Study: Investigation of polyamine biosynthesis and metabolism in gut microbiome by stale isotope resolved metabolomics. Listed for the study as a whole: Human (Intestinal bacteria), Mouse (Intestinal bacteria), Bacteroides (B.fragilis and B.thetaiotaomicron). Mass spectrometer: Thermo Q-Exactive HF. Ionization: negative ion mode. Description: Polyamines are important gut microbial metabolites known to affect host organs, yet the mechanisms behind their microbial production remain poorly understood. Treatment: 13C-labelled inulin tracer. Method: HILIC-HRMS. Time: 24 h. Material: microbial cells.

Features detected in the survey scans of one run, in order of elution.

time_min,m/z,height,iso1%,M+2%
19.12,65.012,6.7e5,6,-
19.13,93.032,5.7e5,-,-
19.14,115.074,1.2e6,-,-
19.16,61.995,8.6e5,-,-
19.16,65.012,8.0e5,-,-
19.17,59.012,5.2e5,-,-
19.17,93.032,5.2e5,-,-
19.17,143.105,5.0e5,-,-
19.18,61.995,1.3e6,-,-
19.19,68.994,1.9e6,-,-
19.20,91.020,5.6e6,-,-
19.20,61.986,3.5e6,-,-
19.20,115.074,1.4e6,-,-
19.20,65.012,7.7e5,-,-
19.20,87.043,7.3e5,-,-
19.20,59.012,5.7e5,4,-
19.23,61.995,1.0e6,-,-
19.24,101.058,2.3e6,-,-
19.24,68.994,1.8e6,-,-
19.24,115.074,1.7e6,7,-
19.24,65.012,8.5e5,-,-
19.24,121.027,6.2e5,-,-
19.24,59.012,5.6e5,-,-
19.24,61.994,2.0e6,-,-
19.31,91.020,4.5e6,-,-
19.31,68.994,1.5e6,-,-
19.31,65.012,6.2e5,-,-
19.32,87.043,5.4e5,-,-
19.32,59.012,4.6e5,-,-
19.32,143.105,5.2e5,-,-
19.32,121.027,5.2e5,9,-
19.34,115.074,9.6e5,-,-
19.38,68.994,1.8e6,-,-
19.38,61.986,2.7e6,-,-
19.38,101.058,2.2e6,-,-
19.38,100.983,1.4e6,-,-
19.38,65.012,9.1e5,-,-
19.38,93.032,7.7e5,-,-
19.38,87.043,7.4e5,-,-
19.38,96.967,6.5e5,-,-
19.38,59.012,6.4e5,-,-
19.38,121.027,5.2e5,-,-
19.41,143.105,4.9e5,-,-
19.43,146.963,8.1e5,-,-
19.43,100.983,1.3e6,-,-
19.43,121.027,4.7e5,-,-
19.46,91.020,4.6e6,-,-
19.46,100.983,3.7e6,-,-
19.46,101.058,2.0e6,-,-
19.47,61.986,2.4e6,-,-
19.47,68.994,1.6e6,-,-
19.47,65.012,7.4e5,-,-
19.47,84.007,7.1e5,-,-
19.47,59.012,5.4e5,3,-
19.47,121.027,4.9e5,-,-
19.49,115.074,1.0e6,-,-
19.50,61.995,1.2e6,-,-
19.50,68.994,1.2e6,-,-
19.50,144.973,6.2e5,-,-
19.50,65.012,5.7e5,-,-
19.53,100.983,4.4e6,-,-
19.55,140.976,6.9e5,-,-
19.56,100.983,1.0e7,-,-
19.56,122.965,3.4e6,-,-
19.56,146.963,4.6e5,-,-
19.58,100.983,1.1e7,-,-
19.58,115.074,1.3e6,-,-
19.58,62.995,1.3e6,-,-
19.59,91.020,2.2e6,-,-
19.59,143.105,4.8e5,-,-
19.61,61.995,9.5e5,-,-
19.61,59.012,5.1e5,-,-
19.62,91.020,6.2e6,-,-
19.62,61.994,2.2e6,-,-
19.62,68.994,2.1e6,1,-
19.62,61.986,1.9e6,-,-
19.62,115.074,1.5e6,-,-
19.62,65.012,9.9e5,6,-
19.62,87.043,8.2e5,-,-
19.62,93.032,8.0e5,9,-
19.62,94.978,5.7e5,-,-
19.64,59.012,6.3e5,-,-
19.65,140.976,3.5e6,-,-
19.65,171.958,3.4e6,-,-
19.65,122.965,1.1e7,-,-
19.65,115.074,1.6e6,-,-
19.67,122.965,1.2e7,-,-
19.68,84.007,7.7e5,-,-
19.68,59.012,7.0e5,-,-
19.69,61.004,4.9e5,-,-
19.69,61.995,1.2e6,-,-
19.71,60.978,6.4e5,-,-
19.71,122.965,1.3e7,-,-
19.72,61.994,2.5e6,-,-
19.72,61.986,1.5e6,-,-
19.73,121.027,6.1e5,-,-
19.73,171.958,7.6e6,-,-
19.73,91.020,5.8e6,-,-
19.73,101.058,2.2e6,-,-
19.73,68.994,1.9e6,-,-
19.73,147.960,7.2e5,-,-
19.77,171.958,8.1e6,-,-
19.77,61.995,1.1e6,-,-
19.78,166.955,9.4e6,-,-
19.78,144.973,6.3e6,-,-
19.78,62.995,1.4e6,-,-
19.78,61.986,1.2e6,-,-
19.78,59.012,6.0e5,-,-
19.78,74.994,5.9e5,-,-
19.78,140.976,9.6e6,-,-
19.78,165.038,9.1e5,7,-
19.79,162.957,1.9e6,-,-
19.83,61.994,1.9e6,-,-
19.83,68.994,1.5e6,-,-
19.83,59.012,5.0e5,-,-
19.85,140.976,1.4e7,-,-
19.85,166.955,1.2e7,-,-
19.85,91.020,4.4e6,3,-
19.85,74.994,1.5e6,-,-
19.85,165.038,1.4e6,-,-
19.85,96.986,9.5e5,-,-
19.85,143.105,6.8e5,-,-
19.85,59.012,6.0e5,-,-
19.85,206.984,5.9e5,-,-
19.85,80.009,5.4e5,-,-
19.85,199.953,5.1e5,-,-
19.85,190.952,4.7e5,-,-
19.86,68.994,1.0e6,-,-
19.89,62.995,7.1e5,-,-
19.91,74.994,5.9e5,-,-
19.92,162.957,2.5e6,-,-
19.93,286.922,3.4e6,4,1
19.93,253.924,2.1e6,-,-
19.93,302.917,6.0e5,-,-
19.93,269.944,5.2e5,-,-
19.93,65.994,4.8e5,-,-
19.94,166.955,1.4e7,2,1
19.94,140.976,1.3e7,-,-
19.94,144.973,9.0e6,2,-
19.94,180.958,6.2e6,3,-
19.94,91.020,5.4e6,-,-
19.94,272.919,3.4e6,4,3
19.94,74.994,2.2e6,-,-
19.94,68.994,1.9e6,-,-
19.94,187.953,1.3e6,-,-
19.94,84.988,1.1e6,-,-
19.94,61.986,1.1e6,11,-
19.94,196.953,1.0e6,-,-
19.94,147.960,1.0e6,-,-
19.94,65.012,9.2e5,-,-
19.94,96.986,9.1e5,-,-
19.94,109.984,8.2e5,-,-
19.94,165.971,8.2e5,-,-
19.94,81.989,7.9e5,-,-
19.94,59.012,7.6e5,-,-
19.94,90.989,7.5e5,-,-
19.94,168.970,6.2e5,-,-
19.94,85.984,6.2e5,-,-
19.94,94.978,5.5e5,-,-
19.94,652.783,1.1e6,-,-
20.00,294.901,8.2e6,-,-
20.00,206.947,7.6e6,3,-
20.00,367.879,5.2e6,5,-
20.00,506.827,3.2e6,7,-
20.00,718.755,2.2e6,-,-
20.00,632.787,7.6e5,-,-
20.00,401.366,6.1e5,-,-
20.00,314.897,5.7e5,-,-
20.00,654.782,4.8e5,-,-
20.00,738.750,4.7e5,-,-
20.01,166.955,1.0e7,-,-
20.01,347.883,6.0e6,5,-
20.01,612.791,4.4e6,8,-
20.01,484.846,8.0e5,5,-
20.01,348.384,5.2e5,58,-
20.01,368.380,4.7e5,50,-
20.01,312.911,3.2e6,4,-
20.01,546.820,1.9e6,8,6
20.01,453.846,4.9e5,-,-
20.01,771.736,4.7e5,-,-
20.01,526.823,4.6e5,-,-
20.02,334.893,9.8e6,-,-
20.02,277.922,7.6e6,3,-
20.02,237.930,4.4e6,-,-
20.02,440.856,4.2e6,5,-
20.02,343.893,4.0e6,-,-
20.02,162.957,2.8e6,-,-
20.02,449.857,2.1e6,7,4
20.02,824.718,1.9e6,-,-
20.02,489.849,1.4e6,-,-
20.02,392.886,1.3e6,-,-
20.02,559.809,1.1e6,-,-
20.02,665.773,1.0e6,-,-
20.02,293.917,1.0e6,8,-
20.02,359.888,9.8e5,-,-
20.02,555.820,9.7e5,-,-
20.02,326.915,9.1e5,-,-
20.02,685.768,7.6e5,10,-
20.02,383.885,7.1e5,-,-
20.02,256.924,7.0e5,-,-
20.02,399.880,5.9e5,-,-
20.02,595.813,5.5e5,-,-
20.02,758.746,5.1e5,-,-
20.02,378.882,4.6e5,-,-
20.02,701.776,4.6e5,-,-
20.03,171.958,1.4e7,-,-
20.03,166.955,1.1e7,-,-
20.03,91.020,4.3e6,-,-
20.03,101.058,1.6e6,-,-
20.03,68.994,1.4e6,-,-
20.03,165.038,1.2e6,-,-
20.04,579.805,1.1e6,-,-
20.05,166.955,6.6e6,-,-
20.09,61.994,1.0e6,-,-
20.11,68.994,1.4e6,-,-
20.11,61.986,8.4e5,-,-
20.13,166.955,5.4e6,-,-
20.13,74.994,5.1e5,-,-
20.15,61.004,5.7e5,-,-
20.16,162.957,1.5e6,-,-
20.16,61.995,1.1e6,-,-
20.18,61.995,1.1e6,-,-
20.19,166.955,6.8e6,-,-
20.19,68.994,1.7e6,-,-
20.19,61.986,1.2e6,-,-
20.20,91.020,5.1e6,-,-
20.20,61.994,2.1e6,-,-
20.20,65.012,6.9e5,-,-
20.20,59.012,5.7e5,-,-
20.23,122.965,9.3e6,-,-
20.23,166.955,3.3e6,-,-
20.23,144.973,2.5e6,-,-
20.26,61.995,1.1e6,-,-
20.26,100.983,1.4e7,-,-
20.29,101.058,1.4e6,-,-
20.29,68.994,1.1e6,-,-
20.30,138.939,6.7e5,-,-
20.31,61.986,1.4e6,-,-
20.31,101.058,1.3e6,-,-
20.31,166.955,1.3e6,-,-
20.32,116.957,1.9e6,-,-
20.34,101.058,1.2e6,-,-
20.36,116.957,2.5e6,-,-
20.36,72.968,4.6e5,-,-
20.37,101.058,1.3e6,-,-
20.37,165.038,9.6e5,-,-
20.37,204.911,9.5e5,-,-
20.38,100.983,1.0e7,-,-
20.38,116.957,7.1e6,-,-
20.38,91.020,5.7e6,2,2
20.38,101.058,2.1e6,-,-
20.38,68.994,1.7e6,-,-
20.38,144.973,1.3e6,-,-
20.38,115.074,1.3e6,-,-
20.38,72.967,1.2e6,-,-
20.38,93.032,6.9e5,7,-
20.40,116.957,4.5e6,-,-
20.40,72.967,7.2e5,-,-
20.41,182.929,1.1e6,-,-
20.42,200.939,5.3e5,-,-
20.43,138.939,2.0e6,-,-
20.43,115.074,1.4e6,-,-
20.43,122.965,6.2e5,-,-
20.44,165.038,1.2e6,-,-
20.44,143.105,5.6e5,-,-
20.44,100.983,4.7e6,-,-
20.44,72.967,1.9e6,-,-
20.44,138.939,1.4e6,-,-
20.44,61.986,1.3e6,-,-
20.44,118.955,7.7e5,-,-
20.46,138.939,1.5e6,-,-
20.47,72.967,2.4e6,-,-
20.47,59.012,5.1e5,-,-
20.48,101.058,1.9e6,-,-
20.48,68.994,1.5e6,-,-
20.48,118.955,1.5e6,-,-
20.48,61.986,1.3e6,-,-
20.52,72.967,3.5e6,-,-
20.52,100.983,3.1e6,-,-
20.52,101.058,1.9e6,-,-
20.52,138.939,1.6e6,-,-
20.52,115.074,1.5e6,7,-
20.52,121.027,5.9e5,10,-
20.55,91.020,2.0e6,-,-
20.56,72.967,2.4e6,-,-
20.57,101.058,1.1e6,-,-
20.57,61.995,9.2e5,-,-
20.57,65.012,4.8e5,-,-
20.58,118.955,9.9e5,-,-
20.58,62.995,8.1e5,-,-
20.58,236.859,4.0e6,3,22
20.58,154.913,3.7e6,1,14
20.58,220.885,1.3e6,-,-
20.58,138.939,1.3e6,-,-
20.58,336.814,6.4e5,-,-
20.58,121.027,5.3e5,-,-
20.60,101.058,1.3e6,-,-
20.61,160.947,5.2e6,-,-
20.61,72.967,2.9e6,-,-
20.61,62.995,1.2e6,-,-
20.61,65.012,4.6e5,-,-
20.64,118.955,1.1e6,-,-
20.64,68.994,9.1e5,-,-
20.64,100.983,8.9e5,-,-
20.64,138.939,1.0e6,-,-
20.64,298.859,6.0e5,-,-
20.65,216.913,7.0e5,-,-
20.66,101.058,1.1e6,-,-
20.66,100.983,8.1e5,-,-
20.67,198.903,4.3e6,2,15
20.67,68.994,1.6e6,-,-
20.67,115.074,1.4e6,-,-
20.67,139.973,6.8e5,-,-
20.67,162.945,5.8e5,-,-
20.69,61.986,7.5e5,-,-
20.70,138.939,6.3e5,-,-
20.73,91.020,4.1e6,-,-
20.73,72.967,2.3e6,-,-
20.73,61.986,1.1e6,-,-
20.73,139.973,8.8e5,-,-
20.73,95.983,6.7e5,-,-
20.73,116.960,6.1e5,-,-
20.74,68.994,1.1e6,-,-
20.75,118.955,1.1e6,-,-
20.77,100.983,8.8e5,-,-
20.78,91.020,2.3e6,-,-
20.78,72.967,1.5e6,-,-
20.78,115.074,9.4e5,-,-
20.80,68.994,1.1e6,-,-
20.80,115.074,1.0e6,-,-
20.84,72.968,1.5e6,-,-
20.85,91.020,7.0e6,2,2
20.85,72.967,2.7e6,-,-
20.85,101.058,2.4e6,5,-
20.85,100.983,1.8e6,-,-
20.85,68.994,1.8e6,-,-
20.85,61.986,1.6e6,-,-
20.85,115.074,1.5e6,-,-
20.85,118.955,1.3e6,-,-
20.85,87.043,8.0e5,-,-
20.85,93.032,7.8e5,7,-
20.85,171.136,7.8e5,-,-
20.85,138.939,6.0e5,-,-
20.85,94.978,5.9e5,-,-
20.85,65.012,5.7e5,-,-
20.85,121.027,5.2e5,-,-
20.89,61.994,1.6e6,-,-
20.89,72.967,1.3e6,-,-
20.90,116.957,8.5e6,-,-
20.90,100.983,1.3e6,-,-
20.90,68.994,1.3e6,-,-
20.95,61.986,1.3e6,-,-
20.95,101.058,1.3e6,-,-
20.95,100.983,9.3e5,-,-
21.00,61.986,1.8e6,-,-
21.00,115.074,1.0e6,9,-
21.00,165.038,8.9e5,7,18
21.00,91.020,4.3e6,-,-
21.00,61.994,1.7e6,-,-
21.00,101.058,1.6e6,-,-
21.00,68.994,1.3e6,-,-
21.00,87.043,5.2e5,8,-
21.47,166.991,2.6e6,-,-
21.54,166.991,2.8e6,-,-
21.62,166.991,2.6e6,3,-
21.81,166.991,4.9e6,-,-
21.95,60.991,1.2e7,0,4
21.95,91.020,6.4e5,-,-
21.96,297.044,5.3e5,-,-
21.96,166.991,1.1e7,-,-
